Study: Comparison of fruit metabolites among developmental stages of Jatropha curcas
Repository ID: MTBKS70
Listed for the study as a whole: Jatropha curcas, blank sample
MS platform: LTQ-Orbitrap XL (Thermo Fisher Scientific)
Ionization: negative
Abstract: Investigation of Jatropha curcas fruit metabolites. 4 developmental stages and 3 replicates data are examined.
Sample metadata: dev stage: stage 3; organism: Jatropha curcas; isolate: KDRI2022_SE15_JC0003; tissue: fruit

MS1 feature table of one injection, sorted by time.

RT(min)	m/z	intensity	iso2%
18.74	570.067	5.9e5	-
18.74	440.927	5.1e5	-
18.74	399.025	4.9e5	-
18.74	1145.684	4.7e5	-
18.74	891.196	3.3e5	12
18.74	1178.427	3.3e5	-
18.74	698.214	3.2e5	-
18.74	827.202	2.4e5	15
18.74	791.093	2.1e5	-
18.74	395.110	1.7e5	-
18.74	1319.646	1.4e5	-
18.74	510.154	1.3e5	-
18.74	694.227	9.4e4	-
18.74	439.934	6.8e4	-
18.77	876.327	2.9e5	-
18.77	349.019	2.7e5	-
18.77	387.165	2.0e5	-
18.77	648.059	1.7e5	-
18.77	1448.787	1.7e5	-
18.77	962.496	1.6e5	-
18.77	399.092	1.5e5	-
18.77	576.032	1.4e5	-
18.77	413.097	1.2e5	-
18.77	112.985	1.2e5	-
18.77	571.045	1.1e5	-
18.77	317.040	8.6e4	-
18.80	409.186	5.3e5	-
18.80	215.032	3.8e5	-
18.80	732.061	2.9e5	-
18.80	593.149	1.4e5	-
18.80	353.087	1.2e5	-
18.80	242.051	9.4e4	-
18.80	1037.071	9.0e4	-
18.80	1003.088	8.8e4	-
18.80	1019.562	8.8e4	-
18.80	833.356	8.7e4	-
18.80	350.109	6.8e4	-
18.83	304.112	2.1e5	-
18.83	384.078	1.6e5	-
18.83	1049.287	1.4e5	-
18.83	1297.125	1.3e5	-
18.83	542.032	1.1e5	-
18.83	567.032	1.0e5	-
18.83	756.592	1.0e5	-
18.83	400.028	9.1e4	-
18.83	474.024	8.2e4	-
18.86	604.113	4.6e5	-
18.86	551.037	4.0e5	-
18.86	477.048	2.2e5	-
18.86	1135.072	2.0e5	-
18.86	955.103	1.9e5	-
18.86	1179.430	1.6e5	-
18.86	465.019	1.6e5	-
18.86	1103.082	1.4e5	24
18.86	1165.584	1.4e5	-
18.86	359.134	1.1e5	-
18.86	564.027	1.1e5	-
18.86	305.077	1.0e5	-
18.86	568.041	7.7e4	-
18.89	692.092	1.8e5	-
18.89	565.155	1.2e5	-
18.89	403.019	6.7e4	-
18.89	464.996	6.6e4	-
18.91	1147.072	2.5e5	21
18.91	819.088	7.1e4	-
18.94	447.150	4.5e5	-
18.94	928.243	3.7e5	16
18.94	615.111	3.6e5	32
18.94	799.103	2.6e5	59
18.94	1159.275	2.5e5	-
18.94	675.192	1.7e5	-
18.94	1137.088	1.1e5	-
18.94	632.064	1.1e5	-
18.94	642.129	9.2e4	-
18.94	542.534	7.0e4	-
18.97	625.139	5.0e5	-
18.97	1265.136	1.2e5	-
18.97	1051.284	9.4e4	-
18.97	1129.061	9.1e4	-
18.97	718.072	7.2e4	-
19.00	325.048	6.3e5	30
19.00	427.181	3.9e5	-
19.00	352.067	2.8e5	-
19.00	469.134	1.8e5	-
19.00	1109.595	1.7e5	-
19.00	225.056	1.4e5	-
19.00	577.045	1.3e5	-
19.00	1465.131	1.0e5	-
19.00	379.066	9.2e4	-
19.00	381.176	7.6e4	-
19.03	245.081	1.7e5	-
19.03	467.035	1.4e5	-
19.03	355.103	1.2e5	-
19.03	627.170	1.0e5	-
19.03	615.170	8.1e4	-
19.03	1143.100	6.7e4	-
19.05	720.157	3.5e5	-
19.05	375.092	2.6e5	-
19.05	329.087	1.7e5	-
19.05	401.108	9.6e4	-
19.05	167.035	8.0e4	-
19.05	145.029	7.0e4	-
19.08	987.093	4.6e5	16
19.08	915.255	2.0e5	-
19.08	569.074	1.9e5	-
19.08	611.160	1.8e5	-
19.08	657.181	1.5e5	-
19.08	493.043	1.5e5	-
19.11	321.025	2.7e5	-
19.11	725.207	2.7e5	-
19.11	869.249	2.2e5	-
19.11	1015.270	1.0e5	-
19.11	577.133	8.6e4	-
19.11	471.048	7.2e4	-
19.14	193.050	6.7e5	-
19.14	271.061	3.2e5	-
19.14	735.212	2.0e5	-
19.14	659.091	1.8e5	-
19.14	969.083	1.6e5	-
19.14	173.045	9.2e4	-
19.14	716.212	8.1e4	-
19.17	498.124	5.8e5	-
19.17	137.024	5.5e5	-
19.17	125.024	2.8e5	-
19.17	907.241	2.2e5	-
19.17	525.124	1.9e5	-
19.17	1220.374	1.7e5	-
19.17	1239.373	1.5e5	-
19.17	533.096	1.4e5	-
19.17	549.121	1.0e5	-
19.17	297.098	8.9e4	-
19.17	199.054	8.4e4	-
19.20	427.181	4.4e5	-
19.20	387.165	1.6e5	-
19.20	435.114	1.5e5	-
19.20	572.054	1.3e5	-
19.20	1099.109	1.0e5	-
19.20	1176.633	7.2e4	-
19.22	482.022	3.5e5	-
19.22	1387.208	2.7e5	27
19.22	1071.223	2.5e5	-
19.22	723.191	2.5e5	-
19.22	1003.197	1.4e5	-
19.22	540.046	1.1e5	-
19.22	595.165	6.7e4	-
19.25	671.064	7.4e5	31
19.25	984.197	4.6e5	-
19.25	465.067	4.2e5	-
19.25	317.040	2.7e5	-
19.25	855.057	2.7e5	49
19.25	681.093	2.5e5	-
19.25	698.083	1.6e5	-
19.25	958.062	1.6e5	-
19.25	484.038	1.1e5	-
19.25	563.139	8.5e4	-
19.28	511.145	3.6e5	-
19.28	465.139	2.4e5	-
19.28	1169.140	2.1e5	-
19.28	890.698	1.4e5	-
19.28	493.191	1.3e5	-
19.28	1271.119	1.1e5	-
19.28	1434.101	7.9e4	-
19.30	1300.682	1.2e5	-
19.30	1184.648	8.4e4	-
19.33	951.018	3.0e5	16
19.33	1419.609	1.6e5	-
19.33	1171.042	1.6e5	-
19.33	951.178	1.6e5	-
19.33	1127.126	1.4e5	-
19.33	791.093	1.4e5	-
19.33	1418.109	1.3e5	-
19.33	585.518	1.2e5	-
19.33	965.087	1.1e5	-
19.33	951.212	1.0e5	-
19.33	962.563	9.4e4	-
19.36	933.061	4.2e5	-
19.36	951.119	3.6e5	-
19.36	951.134	2.6e5	-
19.36	950.974	1.7e5	-
19.36	990.048	1.5e5	-
19.36	950.952	1.0e5	-
19.36	835.083	9.4e4	-
19.36	1041.068	9.2e4	-
19.36	951.223	8.9e4	-
19.36	1049.039	8.9e4	-
19.36	983.097	7.7e4	-
19.39	1366.735	7.0e4	-
19.41	1125.626	3.8e5	-
19.41	1418.608	2.4e5	-
19.41	1419.111	1.7e5	-
19.41	890.196	1.6e5	-
19.41	1127.630	1.0e5	-
19.44	951.104	5.4e5	-
19.44	586.015	1.8e5	-
19.44	950.985	1.7e5	-
19.44	1300.181	1.7e5	43
19.44	952.124	1.6e5	-
19.44	1172.046	1.1e5	59
19.44	493.021	1.1e5	-
19.44	951.200	9.2e4	-
